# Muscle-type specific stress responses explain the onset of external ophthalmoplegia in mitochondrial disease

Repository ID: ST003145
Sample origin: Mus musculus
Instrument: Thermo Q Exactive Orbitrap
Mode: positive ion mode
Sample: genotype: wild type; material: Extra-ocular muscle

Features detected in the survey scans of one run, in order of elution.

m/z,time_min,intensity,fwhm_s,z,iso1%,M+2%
118.092,10.05,9.2e4,14,-,-,-
197.140,10.06,1.3e6,15,1,11,-
168.113,10.06,7.2e5,12,-,-,-
153.066,10.06,3.3e5,14,-,-,-
60.281,10.06,2.6e5,13,-,-,-
174.149,10.06,2.0e5,31,-,-,-
239.149,10.06,1.1e5,26,-,-,-
320.102,10.06,9.9e4,7,-,-,-
150.103,10.06,9.0e4,15,-,-,-
117.066,10.08,1.7e6,13,1,6,-
189.087,10.08,1.3e6,12,1,14,-
279.085,10.08,5.0e5,10,-,-,-
234.134,10.08,1.9e5,30,-,-,-
126.103,10.08,1.7e5,13,-,-,-
189.076,10.08,1.7e5,8,-,-,-
171.065,10.08,1.4e5,14,-,-,-
143.107,10.08,1.1e5,27,-,-,-
194.103,10.08,9.7e4,17,-,-,-
241.142,10.10,1.5e6,15,-,-,-
224.103,10.10,5.8e5,13,-,-,-
131.162,10.10,4.0e5,21,-,-,-
180.113,10.10,2.2e5,13,-,-,-
241.090,10.10,2.1e5,14,-,-,-
179.129,10.10,1.5e5,14,-,-,-
503.233,10.10,1.1e5,7,-,-,-
134.081,10.12,1.9e6,15,1,5,-
241.154,10.12,4.0e5,14,-,-,-
204.098,10.12,2.2e5,26,-,-,-
120.101,10.12,1.4e5,16,-,-,-
206.102,10.12,1.4e5,15,-,-,-
184.181,10.12,1.2e5,28,-,-,-
196.170,10.12,1.0e5,26,-,-,-
358.197,10.12,9.4e4,14,-,-,-
198.113,10.12,9.4e4,12,-,-,-
233.149,10.12,9.0e4,9,-,-,-
188.103,10.14,1.3e6,13,1,9,-
252.108,10.14,3.1e5,14,-,-,-
205.068,10.14,1.8e5,20,-,-,-
432.144,10.14,1.3e5,7,-,-,-
97.076,10.14,1.0e5,14,-,-,-
56.050,10.16,5.8e5,10,-,-,-
234.097,10.16,2.7e5,17,-,-,-
193.120,10.16,2.6e5,15,-,-,-
215.094,10.16,1.5e5,34,-,-,-
73.065,10.16,1.4e5,28,-,-,-
120.061,10.18,4.0e5,8,-,-,-
75.100,10.18,3.7e5,15,-,-,-
366.144,10.18,3.2e5,13,-,-,-
120.072,10.18,2.3e5,10,-,-,-
213.094,10.18,1.9e5,40,-,-,-
388.230,10.18,1.1e5,10,-,-,-
120.070,10.20,3.8e5,11,-,-,-
487.279,10.20,2.8e5,7,-,-,-
84.044,10.20,2.1e5,14,-,-,-
246.181,10.20,1.7e5,9,-,-,-
491.158,10.20,1.2e5,6,-,-,-
163.071,10.20,1.1e5,9,-,-,-
230.079,10.20,1.0e5,9,-,-,-
284.066,10.20,1.0e5,10,-,-,-
205.118,10.22,8.0e5,12,-,-,-
56.050,10.22,6.7e5,8,-,-,-
187.108,10.22,2.8e5,13,-,-,-
239.124,10.22,1.5e5,6,-,-,-
174.076,10.22,1.3e5,10,-,-,-
384.150,10.22,1.2e5,20,-,-,-
371.098,10.22,1.2e5,5,-,-,-
247.129,10.22,1.0e5,8,-,-,-
163.054,10.22,1.0e5,10,-,-,-
152.071,10.22,8.9e4,15,-,-,-
143.048,10.24,2.1e6,5,-,-,-
191.103,10.24,1.5e6,12,-,-,-
108.011,10.24,7.4e5,5,-,-,-
106.086,10.24,3.7e5,44,-,-,-
260.172,10.24,2.7e5,12,-,-,-
121.063,10.24,2.3e5,14,-,-,-
118.083,10.24,1.9e5,10,-,-,-
198.097,10.24,1.4e5,14,-,-,-
208.060,10.24,1.2e5,8,-,-,-
174.112,10.24,9.1e4,9,-,-,-
273.108,10.26,6.6e5,10,-,-,-
122.070,10.26,4.5e5,13,-,-,-
401.214,10.26,3.8e5,10,-,-,-
172.116,10.26,3.2e5,17,-,-,-
331.153,10.26,2.3e5,12,-,-,-
161.092,10.26,2.3e5,13,-,-,-
338.253,10.26,2.2e5,13,-,-,-
296.135,10.26,2.1e5,9,-,-,-
278.125,10.26,1.9e5,8,-,-,-
173.092,10.26,1.8e5,12,-,-,-
288.191,10.26,1.7e5,12,-,-,-
496.111,10.26,1.6e5,12,-,-,-
279.159,10.26,1.5e5,33,-,-,-
225.087,10.26,1.3e5,8,-,-,-
277.188,10.26,1.0e5,12,-,-,-
345.188,10.26,1.0e5,7,-,-,-
314.146,10.28,1.6e6,13,1,17,-
291.118,10.28,1.1e6,9,-,-,-
146.081,10.28,4.5e5,12,-,-,-
112.087,10.28,3.2e5,35,-,-,-
589.297,10.28,2.2e5,12,-,-,-
